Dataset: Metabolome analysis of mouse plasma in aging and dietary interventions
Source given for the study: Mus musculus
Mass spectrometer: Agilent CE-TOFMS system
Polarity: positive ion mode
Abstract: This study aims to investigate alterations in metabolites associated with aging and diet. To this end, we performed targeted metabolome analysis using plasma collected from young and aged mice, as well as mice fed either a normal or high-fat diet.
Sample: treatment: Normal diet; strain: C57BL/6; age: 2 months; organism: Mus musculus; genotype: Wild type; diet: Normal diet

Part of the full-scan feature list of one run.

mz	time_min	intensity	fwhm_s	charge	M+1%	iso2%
66.879	48.24	3.3e3	7	-	-	-
153.030	48.27	6.8e3	172	-	-	-
425.213	48.27	6.7e3	13	-	-	-
165.059	48.28	3.8e3	15	-	-	-
68.018	48.28	3.7e3	3	-	-	-
66.757	48.29	3.8e3	5	-	-	-
151.089	48.31	3.9e3	7	-	-	-
68.998	48.33	5.7e3	184	-	-	-
97.203	48.33	2.5e3	5	-	-	-
67.351	48.35	2.5e3	9	-	-	-
65.996	48.36	8.8e3	11	-	-	-
67.243	48.36	2.7e3	5	-	-	-
68.016	48.37	3.8e3	5	-	-	-
425.220	48.40	6.6e3	11	-	-	-
66.870	48.40	3.3e3	5	-	-	-
385.291	48.40	2.7e3	105	-	-	-
297.239	48.41	2.7e3	10	-	-	-
425.213	48.44	6.6e3	24	-	-	-
65.996	48.46	8.6e3	5	-	-	-
65.968	48.48	9.4e3	7	-	-	-
66.366	48.50	6.2e3	5	-	-	-
66.992	48.50	3.0e3	4	-	-	-
116.996	48.51	6.1e3	9	-	-	-
93.091	48.51	5.1e3	33	-	-	-
162.995	48.51	4.9e3	17	-	-	-
66.634	48.51	4.6e3	5	-	-	-
84.962	48.51	3.2e3	53	-	-	-
74.136	48.51	2.6e3	6	-	-	-
97.216	48.51	2.6e3	5	-	-	-
116.986	48.53	5.3e3	16	-	-	-
117.010	48.53	2.9e3	8	-	-	-
165.063	48.54	4.1e3	7	-	-	-
65.977	48.56	9.0e3	6	-	-	-
66.761	48.56	4.1e3	5	-	-	-
66.535	48.57	5.0e3	6	-	-	-
68.073	48.58	2.6e3	11	-	-	-
165.013	48.59	2.5e3	76	-	-	-
134.997	48.60	5.1e3	13	-	-	-
162.991	48.60	4.9e3	16	-	-	-
64.019	48.60	4.2e3	9	-	-	-
135.024	48.60	2.9e3	7	-	-	-
425.220	48.61	6.4e3	5	-	-	-
182.033	48.61	3.3e3	20	-	-	-
107.072	48.63	3.9e3	14	-	-	-
66.936	48.63	3.2e3	6	-	-	-
51.106	48.63	2.9e3	62	-	-	-
151.089	48.65	4.1e3	32	-	-	-
66.756	48.65	4.0e3	7	-	-	-
68.019	48.67	3.9e3	20	-	-	-
97.173	48.67	3.8e3	10	-	-	-
68.075	48.67	2.5e3	7	-	-	-
66.230	48.68	8.2e3	4	-	-	-
66.860	48.68	3.6e3	7	-	-	-
165.063	48.70	4.0e3	9	-	-	-
66.028	48.71	8.7e3	9	-	-	-
65.869	48.76	1.1e4	5	-	-	-
68.022	48.76	4.2e3	10	-	-	-
84.959	48.76	2.6e3	13	-	-	-
116.997	48.77	5.1e3	6	-	-	-
93.088	48.77	4.1e3	7	-	-	-
65.963	48.78	9.3e3	7	-	-	-
182.033	48.79	3.1e3	37	-	-	-
457.353	48.79	3.0e3	33	-	-	-
66.277	48.83	7.1e3	4	-	-	-
117.010	48.83	2.9e3	6	-	-	-
67.171	48.87	3.2e3	5	-	-	-
66.243	48.89	8.1e3	3	-	-	-
66.969	48.90	3.3e3	5	-	-	-
65.911	48.91	1.0e4	5	-	-	-
83.149	48.91	2.8e3	14	-	-	-
162.990	48.93	4.0e3	18	-	-	-
134.997	48.94	4.4e3	7	-	-	-
66.206	48.96	8.6e3	5	-	-	-
116.996	48.96	4.9e3	9	-	-	-
165.059	48.96	3.5e3	5	-	-	-
66.936	48.97	3.3e3	4	-	-	-
66.846	48.99	3.6e3	7	-	-	-
93.053	49.03	4.0e3	6	-	-	-
116.986	49.04	4.6e3	28	-	-	-
107.069	49.04	3.7e3	13	-	-	-
297.245	49.04	2.6e3	13	-	-	-
68.023	49.09	4.0e3	6	-	-	-
425.220	49.11	6.8e3	5	-	-	-
66.945	49.11	3.0e3	5	-	-	-
93.050	49.14	4.6e3	14	-	-	-
66.785	49.14	3.8e3	6	-	-	-
66.230	49.15	8.0e3	7	-	-	-
87.081	49.16	2.5e3	11	-	-	-
66.983	49.17	3.3e3	5	-	-	-
117.010	49.17	2.8e3	9	-	-	-
66.568	49.18	4.8e3	5	-	-	-
135.002	49.19	4.7e3	7	-	-	-
93.053	49.21	4.0e3	6	-	-	-
107.072	49.21	3.6e3	7	-	-	-
66.502	49.24	4.9e3	7	-	-	-
66.804	49.24	3.7e3	6	-	-	-
67.389	49.24	2.6e3	13	-	-	-
425.213	49.26	6.2e3	8	-	-	-
425.220	49.27	6.9e3	15	-	-	-
151.089	49.27	4.4e3	33	-	-	-
66.460	49.28	5.6e3	6	-	-	-
311.254	49.28	4.7e3	159	-	-	-
116.996	49.29	5.4e3	9	-	-	-
68.020	49.30	3.7e3	14	-	-	-
165.059	49.30	3.6e3	19	-	-	-
68.075	49.30	2.7e3	7	-	-	-
66.230	49.33	7.9e3	5	-	-	-
66.024	49.34	8.9e3	9	-	-	-
67.276	49.34	2.9e3	4	-	-	-
97.216	49.35	2.7e3	9	-	-	-
107.073	49.36	3.7e3	6	-	-	-
66.700	49.38	4.2e3	7	-	-	-
66.790	49.41	3.8e3	6	-	-	-
67.025	49.44	3.4e3	5	-	-	-
162.991	49.46	4.8e3	37	-	-	-
134.997	49.46	4.7e3	6	-	-	-
66.992	49.46	3.2e3	11	-	-	-
165.059	49.48	3.2e3	8	-	-	-
66.160	49.49	1.3e4	7	-	-	-
67.021	49.49	3.1e3	6	-	-	-
66.860	49.53	3.5e3	5	-	-	-
107.073	49.54	4.1e3	13	-	-	-
67.333	49.54	2.5e3	7	-	-	-
425.213	49.56	6.9e3	20	-	-	-
117.010	49.56	3.1e3	25	-	-	-
116.986	49.57	5.5e3	35	-	-	-
87.080	49.57	2.8e3	12	-	-	-
66.582	49.58	4.7e3	10	-	-	-
65.841	49.60	1.1e4	5	-	-	-
66.366	49.63	6.7e3	5	-	-	-
97.171	49.63	5.5e3	77	-	-	-
68.019	49.64	4.1e3	21	-	-	-
83.149	49.64	3.3e3	15	-	-	-
197.229	49.64	2.6e3	253	-	-	-
66.841	49.65	3.6e3	5	-	-	-
67.209	49.65	3.0e3	5	-	-	-
66.160	49.66	1.3e4	3	-	-	-
107.069	49.66	3.7e3	7	-	-	-
67.247	49.66	2.9e3	7	-	-	-
66.822	49.67	3.6e3	5	-	-	-
67.166	49.67	3.3e3	5	-	-	-
66.742	49.68	3.8e3	5	-	-	-
165.063	49.69	3.6e3	16	-	-	-
66.295	49.70	7.1e3	6	-	-	-
457.353	49.70	3.1e3	34	-	-	-
66.019	49.73	9.1e3	4	-	-	-
66.427	49.73	5.6e3	6	-	-	-
64.979	49.74	2.5e3	3	-	-	-
457.347	49.76	2.7e3	5	-	-	-
297.239	49.77	2.8e3	4	-	-	-
87.080	49.78	2.9e3	10	-	-	-
97.211	49.78	2.6e3	8	-	-	-
116.997	49.79	5.6e3	5	-	-	-
134.997	49.79	5.6e3	19	-	-	-
93.051	49.79	4.2e3	38	-	-	-
425.213	49.80	6.3e3	11	-	-	-
135.002	49.80	5.3e3	9	-	-	-
66.507	49.83	5.4e3	5	-	-	-
51.106	49.85	2.7e3	115	-	-	-
68.022	49.86	3.8e3	4	-	-	-
74.136	49.86	2.5e3	5	-	-	-
66.822	49.87	3.9e3	6	-	-	-
297.245	49.88	2.5e3	7	-	-	-
425.220	49.89	7.0e3	17	-	-	-
87.080	49.89	2.6e3	36	-	-	-
67.209	49.91	3.1e3	8	-	-	-
83.149	49.91	2.9e3	24	-	-	-
151.089	49.93	4.1e3	26	-	-	-
117.010	49.94	2.6e3	7	-	-	-
66.634	49.95	4.5e3	5	-	-	-
66.277	49.96	6.9e3	7	-	-	-
107.072	49.96	3.8e3	25	-	-	-
165.059	49.98	3.7e3	19	-	-	-
162.991	49.99	5.4e3	13	-	-	-
84.962	49.99	3.2e3	112	-	-	-
111.991	49.99	2.5e3	27	-	-	-
66.305	50.00	6.9e3	5	-	-	-
64.017	50.00	4.4e3	73	-	-	-
457.346	50.06	2.6e3	8	-	-	-
182.038	50.08	2.5e3	5	-	-	-
68.019	50.09	4.6e3	9	-	-	-
66.333	50.10	6.4e3	5	-	-	-
66.719	50.11	4.0e3	5	-	-	-
66.029	50.14	8.6e3	14	-	-	-
66.988	50.14	3.2e3	4	-	-	-
385.291	50.14	2.7e3	169	-	-	-
66.230	50.16	8.0e3	7	-	-	-
67.219	50.17	2.9e3	5	-	-	-
297.239	50.17	2.6e3	14	-	-	-
66.498	50.19	5.1e3	6	-	-	-
66.917	50.19	3.4e3	6	-	-	-
65.935	50.20	9.7e3	6	-	-	-
425.213	50.20	6.4e3	11	-	-	-
93.050	50.20	4.8e3	49	-	-	-
151.089	50.20	4.1e3	9	-	-	-
162.996	50.20	3.7e3	7	-	-	-
165.005	50.20	2.5e3	6	-	-	-
66.992	50.23	3.1e3	4	-	-	-
377.330	50.26	3.4e3	127	-	-	-
107.073	50.27	3.8e3	25	-	-	-
